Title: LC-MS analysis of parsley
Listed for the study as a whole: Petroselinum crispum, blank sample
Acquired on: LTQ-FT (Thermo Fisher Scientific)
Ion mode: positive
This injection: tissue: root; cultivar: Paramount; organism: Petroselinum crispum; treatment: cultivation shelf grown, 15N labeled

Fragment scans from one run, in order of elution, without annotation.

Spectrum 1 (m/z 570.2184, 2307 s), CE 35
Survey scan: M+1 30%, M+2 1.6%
tall (>20%): [355.153 373.088 511.234 512.220 552.300]
medium (5-20%): [219.028 488.402 534.340 551.220 560.716]

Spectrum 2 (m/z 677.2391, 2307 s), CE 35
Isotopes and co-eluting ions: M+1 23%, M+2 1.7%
tall (>20%): [455.133 475.117 591.140 629.002 633.476 658.801 659.457]
medium (5-20%): [246.961 427.475 429.184]

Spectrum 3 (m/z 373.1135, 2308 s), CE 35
tall (>20%): [343.094 355.076]
medium (5-20%): [211.081 218.952 311.066 313.171 325.228 327.184]
short (<5%): [179.109]

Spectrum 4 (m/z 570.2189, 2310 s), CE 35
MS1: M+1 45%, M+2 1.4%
tall (>20%): [355.247 373.026 551.308 552.128 561.287]
medium (5-20%): [325.085 504.490 511.298 540.171 554.938]

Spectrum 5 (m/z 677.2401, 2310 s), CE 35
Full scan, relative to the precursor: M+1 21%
tall (>20%): [515.362 529.349 543.375 600.712 629.126 633.377 635.899 659.206 662.763]
medium (5-20%): [658.578]

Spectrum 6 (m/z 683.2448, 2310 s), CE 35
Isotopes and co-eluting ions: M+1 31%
tall (>20%): [251.111 252.211 365.089 382.953 545.174]
medium (5-20%): [366.209 383.973 546.146 665.600]
short (<5%): [651.447]

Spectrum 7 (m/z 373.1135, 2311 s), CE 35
tall (>20%): [343.071 355.173]
medium (5-20%): [197.029 211.036 219.031 311.049 327.224]
short (<5%): [322.894 325.133]

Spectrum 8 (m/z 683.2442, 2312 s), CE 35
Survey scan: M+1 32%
tall (>20%): [251.080 252.126 382.978 545.117]
medium (5-20%): [365.046 366.131 384.007 546.188 651.450 666.437]

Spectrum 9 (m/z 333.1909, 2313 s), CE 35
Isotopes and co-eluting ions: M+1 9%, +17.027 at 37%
tall (>20%): [279.177 297.072 315.140]
medium (5-20%): [134.998 144.989 154.954 162.958 201.135 243.034 261.088]

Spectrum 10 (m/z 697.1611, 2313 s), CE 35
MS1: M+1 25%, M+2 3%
tall (>20%): [287.110 535.063]
medium (5-20%): [449.372 678.484 679.306]
short (<5%): [553.429 631.265 687.988]

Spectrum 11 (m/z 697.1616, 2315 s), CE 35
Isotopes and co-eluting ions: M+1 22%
tall (>20%): [287.147 535.164]
medium (5-20%): [449.033 619.413 678.583 679.369]
short (<5%): [651.456]

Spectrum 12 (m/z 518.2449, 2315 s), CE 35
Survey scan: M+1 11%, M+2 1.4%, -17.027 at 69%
tall (>20%): [163.033 499.520 500.512]
medium (5-20%): [321.237 324.854 339.079 401.677 473.256 487.474 501.200]

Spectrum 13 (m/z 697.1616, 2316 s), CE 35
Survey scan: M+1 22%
tall (>20%): [287.187 535.154 536.231 679.409]
medium (5-20%): [288.244 431.162 449.235 526.989 546.035]
short (<5%): [651.979]

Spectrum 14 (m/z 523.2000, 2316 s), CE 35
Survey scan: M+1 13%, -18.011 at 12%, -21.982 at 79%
tall (>20%): [347.287]

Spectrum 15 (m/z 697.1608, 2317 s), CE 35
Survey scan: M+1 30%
tall (>20%): [287.047 535.230]
medium (5-20%): [449.215 534.593 678.830]

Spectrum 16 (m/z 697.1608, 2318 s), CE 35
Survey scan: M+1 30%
tall (>20%): [287.105 288.165 535.102 536.201]
medium (5-20%): [521.603 565.276 608.184 623.590 679.388]
short (<5%): [674.209]

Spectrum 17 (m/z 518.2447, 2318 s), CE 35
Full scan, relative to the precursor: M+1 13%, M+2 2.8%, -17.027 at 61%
tall (>20%): [163.069 339.118 500.351]
medium (5-20%): [321.222 324.382 356.238 474.130 485.344 499.490 501.140]

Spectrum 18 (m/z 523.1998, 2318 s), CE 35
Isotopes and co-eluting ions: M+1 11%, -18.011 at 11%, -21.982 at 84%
tall (>20%): [347.155]

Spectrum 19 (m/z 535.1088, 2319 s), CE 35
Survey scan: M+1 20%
tall (>20%): [287.196]
medium (5-20%): [449.178 517.017]

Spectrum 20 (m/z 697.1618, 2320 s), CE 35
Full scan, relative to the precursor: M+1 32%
tall (>20%): [287.127 535.074 536.230]
medium (5-20%): [288.193 449.315 679.236 680.132]

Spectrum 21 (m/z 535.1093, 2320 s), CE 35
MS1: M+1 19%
tall (>20%): [287.094]
medium (5-20%): [449.057 517.205]

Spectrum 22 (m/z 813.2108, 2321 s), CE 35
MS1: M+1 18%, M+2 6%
tall (>20%): [271.148 519.163 651.301 681.250 794.889]
medium (5-20%): [403.473 433.160 702.906 759.553 794.180]

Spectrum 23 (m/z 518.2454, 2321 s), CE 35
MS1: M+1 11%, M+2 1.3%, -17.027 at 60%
tall (>20%): [162.983 453.175 473.876 485.515 499.922 500.768]
medium (5-20%): [325.087 356.101 401.754 429.319]

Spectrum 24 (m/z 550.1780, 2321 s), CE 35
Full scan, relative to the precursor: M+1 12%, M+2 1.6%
tall (>20%): [230.981 248.899 302.900 320.885 339.038 389.051 406.262 406.900 424.964 497.029]

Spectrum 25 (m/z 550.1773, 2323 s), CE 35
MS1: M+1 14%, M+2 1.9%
tall (>20%): [230.977 248.990 303.039 320.951 338.880 374.214 388.904 407.070 424.866 496.865]

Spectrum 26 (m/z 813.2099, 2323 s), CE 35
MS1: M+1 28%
tall (>20%): [271.159 433.139 519.165 651.081 681.213 794.576 795.443]
medium (5-20%): [489.149 594.786 663.392]

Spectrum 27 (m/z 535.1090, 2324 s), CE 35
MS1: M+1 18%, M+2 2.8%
tall (>20%): [287.114]
medium (5-20%): [449.185]

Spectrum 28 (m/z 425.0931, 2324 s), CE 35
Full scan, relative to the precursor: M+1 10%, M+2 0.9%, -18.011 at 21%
tall (>20%): [389.159 407.192]
medium (5-20%): [263.273 295.238 303.200 319.228 361.244 379.416 388.169 410.329]

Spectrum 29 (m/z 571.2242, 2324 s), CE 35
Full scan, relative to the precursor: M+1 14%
tall (>20%): [351.160 376.816 395.056 485.107 527.184 553.281]
medium (5-20%): [248.882 406.999 409.308 552.667]

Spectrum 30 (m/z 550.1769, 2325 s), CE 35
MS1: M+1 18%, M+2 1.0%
tall (>20%): [230.921 248.875 303.034 339.021 389.126 406.902 424.919]
medium (5-20%): [320.999 374.115 497.185]

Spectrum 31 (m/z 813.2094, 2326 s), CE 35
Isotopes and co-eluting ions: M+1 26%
tall (>20%): [271.159 519.252 651.174 681.074 795.369]
medium (5-20%): [433.137 560.974 768.323 794.616]
short (<5%): [716.946]

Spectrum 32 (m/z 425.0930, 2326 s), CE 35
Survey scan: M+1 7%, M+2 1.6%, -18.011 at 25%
tall (>20%): [407.152]
medium (5-20%): [249.041 350.016 363.233 365.139 381.143 389.107 401.450 409.896 416.172]

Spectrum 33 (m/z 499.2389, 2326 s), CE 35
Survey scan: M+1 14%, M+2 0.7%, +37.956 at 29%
tall (>20%): [417.160 453.471 463.485 481.272]
medium (5-20%): [277.071 337.251 351.434 413.057 437.150 451.327]

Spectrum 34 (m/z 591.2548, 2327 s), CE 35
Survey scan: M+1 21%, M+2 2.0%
tall (>20%): [251.125 364.986 383.042 545.172]
medium (5-20%): [382.320 459.120 573.254]
short (<5%): [297.265]

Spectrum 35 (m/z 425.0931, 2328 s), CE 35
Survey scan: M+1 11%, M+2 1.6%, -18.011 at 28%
tall (>20%): [389.287 407.236]
medium (5-20%): [231.085 273.099 303.147 310.696 381.179 382.967 398.150 410.047]

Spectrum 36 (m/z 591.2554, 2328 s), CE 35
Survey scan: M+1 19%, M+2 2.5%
tall (>20%): [251.086 365.171 382.973 545.156]
medium (5-20%): [382.307 459.204 573.325]
short (<5%): [379.270]

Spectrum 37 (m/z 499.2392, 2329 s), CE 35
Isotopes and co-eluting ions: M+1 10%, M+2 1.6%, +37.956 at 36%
tall (>20%): [463.291 481.250]
medium (5-20%): [313.124 337.105 351.237 427.362 433.448 445.043 455.156 490.313]

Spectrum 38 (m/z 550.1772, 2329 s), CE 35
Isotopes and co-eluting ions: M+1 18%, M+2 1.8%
tall (>20%): [230.912 248.982 302.923 320.826 339.013 388.995 406.990 424.829]
medium (5-20%): [374.182 406.388]

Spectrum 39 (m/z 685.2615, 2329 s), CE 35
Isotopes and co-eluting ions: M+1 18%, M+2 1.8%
tall (>20%): [251.202 382.990 545.254]
medium (5-20%): [365.209 487.331 523.148 552.512 637.282 666.990 675.668]

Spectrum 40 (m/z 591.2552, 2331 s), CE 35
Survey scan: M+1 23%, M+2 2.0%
tall (>20%): [251.073 365.056 382.892 545.064]
medium (5-20%): [459.263 573.326]

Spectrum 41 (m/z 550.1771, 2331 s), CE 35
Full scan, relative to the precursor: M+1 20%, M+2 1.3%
tall (>20%): [230.967 248.885 302.959 321.015 338.927 388.987 406.925 424.816 496.943]
medium (5-20%): [374.159]

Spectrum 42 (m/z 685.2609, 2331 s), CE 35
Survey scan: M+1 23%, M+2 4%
tall (>20%): [251.173 365.047 382.816 545.078]
medium (5-20%): [252.268 667.331]
short (<5%): [375.231 553.219 565.221 637.374]

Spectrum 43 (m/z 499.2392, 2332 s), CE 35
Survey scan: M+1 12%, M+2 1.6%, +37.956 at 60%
tall (>20%): [337.038 453.442 463.201 481.353 489.798]
medium (5-20%): [333.093 351.105 367.268 369.138 455.300]

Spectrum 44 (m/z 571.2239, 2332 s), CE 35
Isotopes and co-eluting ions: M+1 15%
tall (>20%): [351.106 376.982 395.024 424.786 485.180 527.249 553.295]
medium (5-20%): [355.152 407.003 552.435]

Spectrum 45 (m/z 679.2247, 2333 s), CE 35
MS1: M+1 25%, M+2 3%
tall (>20%): [263.102 311.248 323.276 341.179 355.314 361.226 660.849]
medium (5-20%): [279.119 291.197 431.401]

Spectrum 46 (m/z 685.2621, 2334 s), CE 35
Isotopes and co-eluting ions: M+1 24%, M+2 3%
tall (>20%): [251.130 382.864 545.177 667.367]
medium (5-20%): [365.134 413.207 641.407 675.615]
short (<5%): [523.054 544.425]

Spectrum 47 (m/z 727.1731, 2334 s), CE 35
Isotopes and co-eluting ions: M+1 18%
tall (>20%): [317.173 564.675 565.290 708.521]
medium (5-20%): [461.268 595.065 660.457 691.289 709.402 714.581]

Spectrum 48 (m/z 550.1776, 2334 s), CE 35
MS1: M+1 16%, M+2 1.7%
tall (>20%): [230.882 248.908 302.984 320.870 338.934 388.909 406.327 407.002 424.889]
medium (5-20%): [496.918]

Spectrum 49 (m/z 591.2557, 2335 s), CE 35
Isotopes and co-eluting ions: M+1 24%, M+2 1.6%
tall (>20%): [251.090 252.146 366.221 383.975 545.339 546.153 574.042]
medium (5-20%): [383.008 425.168 459.401]

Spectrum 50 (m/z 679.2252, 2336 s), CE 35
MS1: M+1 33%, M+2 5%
tall (>20%): [311.209 323.205 341.126]
medium (5-20%): [251.147 263.223 279.188 291.181 355.209 431.209 661.276]

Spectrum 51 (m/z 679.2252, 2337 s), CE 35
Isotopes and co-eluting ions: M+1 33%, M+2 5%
tall (>20%): [311.152 323.179 341.018 431.230]
medium (5-20%): [263.209 279.211 312.154 324.233 342.161 661.289]

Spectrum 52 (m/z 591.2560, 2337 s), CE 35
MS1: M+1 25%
tall (>20%): [251.248 252.163 365.691 382.924 384.071 546.058 574.390]
medium (5-20%): [366.347 405.324 459.280]

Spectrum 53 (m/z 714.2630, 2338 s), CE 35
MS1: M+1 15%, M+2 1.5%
tall (>20%): [311.185 323.178 341.031 679.124 695.156 696.320]
medium (5-20%): [251.267 669.890 678.444]
short (<5%): [583.597]

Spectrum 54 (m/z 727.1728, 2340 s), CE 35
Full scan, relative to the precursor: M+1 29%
tall (>20%): [317.184 565.199]
medium (5-20%): [479.222 595.300 692.429 708.408 709.425 713.945]
short (<5%): [444.281 682.561]

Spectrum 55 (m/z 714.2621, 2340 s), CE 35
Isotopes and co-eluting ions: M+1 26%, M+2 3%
tall (>20%): [311.141 323.202 340.944 678.993]
medium (5-20%): [250.943 279.251 382.946 678.341 695.383 696.238]

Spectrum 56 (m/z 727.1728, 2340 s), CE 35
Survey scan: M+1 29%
tall (>20%): [317.169 565.118 566.199]
medium (5-20%): [433.212 552.387 597.290 598.125 709.395 710.470 712.449]

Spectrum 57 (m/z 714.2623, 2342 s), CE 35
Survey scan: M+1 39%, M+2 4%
tall (>20%): [311.183 323.259 340.933 679.101]
medium (5-20%): [251.185 678.442]
short (<5%): [279.189 695.537]

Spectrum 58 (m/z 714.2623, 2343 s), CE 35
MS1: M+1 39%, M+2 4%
tall (>20%): [311.203 323.237 341.031 678.885]
medium (5-20%): [680.085]

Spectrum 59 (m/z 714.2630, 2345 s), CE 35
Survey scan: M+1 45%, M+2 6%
tall (>20%): [311.094 323.254 341.106 678.335 678.990]
medium (5-20%): [279.154 680.037]

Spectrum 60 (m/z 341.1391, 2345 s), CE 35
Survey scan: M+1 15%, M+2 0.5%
tall (>20%): [136.942 311.245 323.136]
medium (5-20%): [175.097 206.953 217.080]
short (<5%): [161.090 179.031]

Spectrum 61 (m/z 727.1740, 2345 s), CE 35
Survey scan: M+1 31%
tall (>20%): [317.122 565.204]
medium (5-20%): [318.044 357.199 433.240 479.191 566.360 595.280 606.921 709.292]

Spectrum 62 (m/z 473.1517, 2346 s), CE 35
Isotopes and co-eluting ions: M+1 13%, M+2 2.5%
tall (>20%): [311.180]
medium (5-20%): [227.244 429.339 437.243 454.707 455.406 463.524]
short (<5%): [305.141]

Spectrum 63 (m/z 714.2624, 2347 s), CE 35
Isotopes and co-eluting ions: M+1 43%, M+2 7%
tall (>20%): [311.186 323.261 341.001 678.994]
medium (5-20%): [279.149 678.167 679.947]

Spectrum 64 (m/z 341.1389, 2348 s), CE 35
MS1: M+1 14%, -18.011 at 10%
tall (>20%): [137.003 323.179]
medium (5-20%): [175.004 207.077 217.124 311.180]
short (<5%): [161.061 178.988 291.045]

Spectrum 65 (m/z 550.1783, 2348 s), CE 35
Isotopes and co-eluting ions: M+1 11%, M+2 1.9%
tall (>20%): [230.988 301.046 303.022 320.885 339.116 389.041 407.027 424.790 496.879]
medium (5-20%): [531.257]

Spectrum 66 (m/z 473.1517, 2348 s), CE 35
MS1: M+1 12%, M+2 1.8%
tall (>20%): [311.093 455.359]
medium (5-20%): [429.295 437.062]
short (<5%): [181.049]

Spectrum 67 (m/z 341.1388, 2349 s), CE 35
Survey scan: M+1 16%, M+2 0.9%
tall (>20%): [137.033 311.228 323.151]
medium (5-20%): [161.071 175.053 207.030]
short (<5%): [217.105]

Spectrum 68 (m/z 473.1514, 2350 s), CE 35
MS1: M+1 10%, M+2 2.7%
tall (>20%): [311.070 455.355]
medium (5-20%): [227.087 323.259 429.356]
short (<5%): [305.136]

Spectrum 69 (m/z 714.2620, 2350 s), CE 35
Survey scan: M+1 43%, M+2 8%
tall (>20%): [311.205 323.321 324.241 679.007 680.057 681.141]
medium (5-20%): [342.229 546.874 666.603 698.353]

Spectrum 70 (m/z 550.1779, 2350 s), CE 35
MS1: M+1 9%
tall (>20%): [231.000 248.927 301.193 302.852 320.992 338.970 389.122 407.144 424.810 531.270]

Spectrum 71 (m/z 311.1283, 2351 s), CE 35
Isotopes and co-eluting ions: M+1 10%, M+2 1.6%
tall (>20%): [279.109]
medium (5-20%): [181.037 187.102 251.216 296.169]
short (<5%): [136.924 247.186]

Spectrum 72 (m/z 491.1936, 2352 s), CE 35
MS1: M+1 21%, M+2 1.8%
tall (>20%): [163.014 311.222 323.280 329.186 341.259 473.197]
medium (5-20%): [160.979 189.120 361.222 455.236]

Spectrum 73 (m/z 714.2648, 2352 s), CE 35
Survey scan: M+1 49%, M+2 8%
tall (>20%): [311.286 323.146 324.289 679.344 680.138 681.090]
medium (5-20%): [312.289 342.281 678.266 697.527]

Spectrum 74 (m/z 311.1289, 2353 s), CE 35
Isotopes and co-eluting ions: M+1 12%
tall (>20%): [279.092]
medium (5-20%): [137.053 181.034 187.078 251.120 296.120]
short (<5%): [247.073]

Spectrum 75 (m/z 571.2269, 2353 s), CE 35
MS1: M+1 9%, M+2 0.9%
tall (>20%): [230.875 377.096 395.149 485.254 552.451 553.227]
medium (5-20%): [358.884 364.184 425.061 538.997]

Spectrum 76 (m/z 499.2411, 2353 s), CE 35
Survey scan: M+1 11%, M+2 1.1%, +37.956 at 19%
tall (>20%): [367.208 463.282 481.250]
medium (5-20%): [257.073 321.083 369.164 379.438 422.989 455.305 489.937]

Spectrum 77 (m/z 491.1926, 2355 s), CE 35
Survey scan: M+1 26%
tall (>20%): [161.010 162.952 311.301 323.214 329.259 341.173 455.269 473.358]
medium (5-20%): [216.985 472.706]

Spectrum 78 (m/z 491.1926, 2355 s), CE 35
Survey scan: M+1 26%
tall (>20%): [162.020 163.053 188.173 311.302 312.013 324.279 426.261 456.223 473.448 474.255]

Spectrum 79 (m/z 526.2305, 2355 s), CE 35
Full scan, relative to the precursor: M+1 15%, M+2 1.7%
tall (>20%): [364.346 424.205 508.251]
medium (5-20%): [301.330 363.443 394.223 395.332 460.815 494.135 511.031]

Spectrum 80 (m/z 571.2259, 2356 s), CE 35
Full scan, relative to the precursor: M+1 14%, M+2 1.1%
tall (>20%): [231.051 377.045 395.012 424.834 449.379 527.175 552.372 553.151]
medium (5-20%): [323.283 510.317]

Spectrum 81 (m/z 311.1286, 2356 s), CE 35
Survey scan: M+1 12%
tall (>20%): [279.123]
medium (5-20%): [180.971 187.086 247.116 251.189 296.125]
short (<5%): [137.022 283.141]

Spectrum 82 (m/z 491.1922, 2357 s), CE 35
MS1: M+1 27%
tall (>20%): [161.057 163.008 311.196 323.181 341.244 455.149 473.196]
medium (5-20%): [174.975 187.101 425.191]

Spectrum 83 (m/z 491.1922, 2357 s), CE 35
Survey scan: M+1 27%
tall (>20%): [161.070 162.022 163.017 163.906 311.253 312.229 324.326 342.130 456.179 474.243]

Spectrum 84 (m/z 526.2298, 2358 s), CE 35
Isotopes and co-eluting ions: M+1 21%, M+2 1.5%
tall (>20%): [271.741 334.916 363.138 364.176 438.169 491.298 508.453]
medium (5-20%): [516.981]

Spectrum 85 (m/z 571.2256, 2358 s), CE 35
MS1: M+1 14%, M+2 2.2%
tall (>20%): [377.072 395.167 424.954 535.196 552.461 553.277]
medium (5-20%): [231.035 406.964 454.164 482.932]

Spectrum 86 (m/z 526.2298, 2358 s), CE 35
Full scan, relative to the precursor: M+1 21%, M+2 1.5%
tall (>20%): [351.244 365.308 509.334]
medium (5-20%): [305.246 323.208 349.194 363.201 372.070 467.462 511.710]

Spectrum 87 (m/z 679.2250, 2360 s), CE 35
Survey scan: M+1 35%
tall (>20%): [311.129 323.214 341.039]
medium (5-20%): [251.169 279.217 291.173]

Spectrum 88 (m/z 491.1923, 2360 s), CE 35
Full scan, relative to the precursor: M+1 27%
tall (>20%): [161.041 163.052 312.232 323.114 324.183 341.269 342.226 456.218 473.342 474.326]

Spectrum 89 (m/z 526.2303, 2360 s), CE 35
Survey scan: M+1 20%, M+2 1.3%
tall (>20%): [346.085 363.330 364.234 423.967 449.682 465.681 482.495 493.656 508.205 517.484]

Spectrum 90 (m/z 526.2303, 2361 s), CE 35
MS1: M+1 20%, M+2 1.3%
tall (>20%): [351.307 365.299 477.471 509.210]
medium (5-20%): [363.245 377.929 444.960 481.058 483.707 512.231]

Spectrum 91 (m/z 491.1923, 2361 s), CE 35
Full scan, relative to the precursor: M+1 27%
tall (>20%): [161.113 162.934 323.245 325.222 331.114 343.172 457.289 475.229]
medium (5-20%): [162.021 164.055]

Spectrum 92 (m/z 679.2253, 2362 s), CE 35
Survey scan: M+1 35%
tall (>20%): [311.220 323.184 341.134]
medium (5-20%): [251.188 279.212 291.157]

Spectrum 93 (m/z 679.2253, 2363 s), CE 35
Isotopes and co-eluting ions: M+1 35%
tall (>20%): [311.210 312.301 323.176 324.151 341.168]
medium (5-20%): [263.164 279.084 291.298 661.714 662.477]

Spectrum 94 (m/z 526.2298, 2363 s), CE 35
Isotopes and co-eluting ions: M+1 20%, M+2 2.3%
tall (>20%): [351.237 363.129 365.346 387.476 491.265 509.381]
medium (5-20%): [305.083 481.130 483.162 518.322]

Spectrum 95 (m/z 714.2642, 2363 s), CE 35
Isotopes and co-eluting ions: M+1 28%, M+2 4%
tall (>20%): [311.145 323.193 341.070 679.057]
medium (5-20%): [319.109 473.242 537.386 669.287 678.158 695.422]

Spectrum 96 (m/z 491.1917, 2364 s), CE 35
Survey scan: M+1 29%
tall (>20%): [160.977 163.040 164.007 313.216 323.277 325.226 331.191 343.155 457.159 475.221]

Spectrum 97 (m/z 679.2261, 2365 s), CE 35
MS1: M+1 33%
tall (>20%): [311.132 323.234 341.164]
medium (5-20%): [251.238 279.157 291.195 661.311]
short (<5%): [219.164]

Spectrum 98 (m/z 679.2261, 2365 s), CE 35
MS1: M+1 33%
tall (>20%): [279.207 311.190 312.194 323.171 324.265 341.279 661.311]
medium (5-20%): [251.149 279.975 529.970]

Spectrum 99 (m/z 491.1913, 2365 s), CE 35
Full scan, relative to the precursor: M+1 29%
tall (>20%): [161.085 162.971 164.075 313.235 325.255 475.055 483.305]
medium (5-20%): [323.228 343.237 457.386]

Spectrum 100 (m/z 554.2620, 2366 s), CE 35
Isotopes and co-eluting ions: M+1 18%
tall (>20%): [311.171 323.224 341.181 359.159 491.077]
medium (5-20%): [160.957 163.067 473.263 535.418 536.243]

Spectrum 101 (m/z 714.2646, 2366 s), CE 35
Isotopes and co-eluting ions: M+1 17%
tall (>20%): [311.216 323.259 340.791 537.870 678.583 679.281 695.330 704.380]
medium (5-20%): [279.142 628.535]

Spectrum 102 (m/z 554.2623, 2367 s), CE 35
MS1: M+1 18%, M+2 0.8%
tall (>20%): [311.190 323.239 341.111 491.029]
medium (5-20%): [161.065 217.079 359.024 455.137 473.255 535.358]

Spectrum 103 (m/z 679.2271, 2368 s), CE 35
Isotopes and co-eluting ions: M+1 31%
tall (>20%): [291.112 310.157 311.176 323.169 324.273 341.187 342.281 517.019 632.942 661.431]

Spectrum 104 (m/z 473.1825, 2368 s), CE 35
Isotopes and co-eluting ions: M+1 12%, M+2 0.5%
tall (>20%): [311.216 323.237 341.185 455.218]
medium (5-20%): [161.135 187.047 279.188 291.157 353.250 437.231]

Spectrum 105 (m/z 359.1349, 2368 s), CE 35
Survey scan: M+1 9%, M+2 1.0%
tall (>20%): [313.120 341.217]
medium (5-20%): [136.977 163.063 245.145 323.271 329.215]
short (<5%): [297.133]

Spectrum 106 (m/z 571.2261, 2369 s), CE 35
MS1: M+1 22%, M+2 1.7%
tall (>20%): [378.065 396.266 451.285 553.208 554.107]
medium (5-20%): [274.054 380.250 408.276 517.470 535.622]

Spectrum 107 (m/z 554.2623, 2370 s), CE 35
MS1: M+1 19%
tall (>20%): [311.196 323.274 341.105 490.948]
medium (5-20%): [161.040 217.118 359.164 422.138 473.215 535.250]

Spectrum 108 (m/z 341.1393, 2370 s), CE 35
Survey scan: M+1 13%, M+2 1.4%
tall (>20%): [137.042 291.210 311.202 323.153]
medium (5-20%): [161.039 175.009 187.080 217.069 309.135]
short (<5%): [263.169]

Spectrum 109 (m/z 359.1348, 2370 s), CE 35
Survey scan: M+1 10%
tall (>20%): [341.164]
medium (5-20%): [179.123 217.217 245.217 297.215]
short (<5%): [295.171 311.225 329.022]

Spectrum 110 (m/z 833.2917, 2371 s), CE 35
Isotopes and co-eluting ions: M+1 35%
tall (>20%): [441.171 486.373 653.387 803.436 808.392 815.329 819.385]
medium (5-20%): [302.320 607.407 671.367]

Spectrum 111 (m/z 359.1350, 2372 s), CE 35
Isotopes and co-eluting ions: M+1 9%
tall (>20%): [341.087]
medium (5-20%): [179.009 245.118 313.069 323.173]
short (<5%): [136.992 297.190 350.221]

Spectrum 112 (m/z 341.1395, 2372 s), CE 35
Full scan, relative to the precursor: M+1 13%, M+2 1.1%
tall (>20%): [136.930 291.133 311.198 323.191]
medium (5-20%): [161.013 174.994 217.091 263.185 309.226]
short (<5%): [187.123]

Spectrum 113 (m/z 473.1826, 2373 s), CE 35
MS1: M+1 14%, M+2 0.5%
tall (>20%): [311.195 323.247 341.169 455.282]
medium (5-20%): [160.935 187.000 217.107 291.190 353.234 437.351]

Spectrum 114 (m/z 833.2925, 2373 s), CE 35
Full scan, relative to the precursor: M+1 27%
tall (>20%): [299.374 355.240 537.120 572.866 641.340 682.421 712.392 753.567 764.852 771.473]

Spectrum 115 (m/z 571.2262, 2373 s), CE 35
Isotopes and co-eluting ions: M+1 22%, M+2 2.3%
tall (>20%): [231.068 247.023 377.118 378.255 553.177 554.256 563.581]
medium (5-20%): [187.086 473.399 486.914]

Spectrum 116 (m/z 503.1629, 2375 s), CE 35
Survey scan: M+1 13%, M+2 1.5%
tall (>20%): [311.105 399.303]
medium (5-20%): [161.026 181.023 193.046 310.258 485.331]
short (<5%): [341.211 398.356]

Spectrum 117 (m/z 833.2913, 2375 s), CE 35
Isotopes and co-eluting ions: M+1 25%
tall (>20%): [566.173 677.503 684.614 701.342 703.046 764.042 802.473 803.594 806.360 814.364]

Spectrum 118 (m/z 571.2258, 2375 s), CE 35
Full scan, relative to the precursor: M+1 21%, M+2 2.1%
tall (>20%): [394.986 553.305 554.196]
medium (5-20%): [232.204 248.156 322.936 377.308 378.064 411.267 549.442]
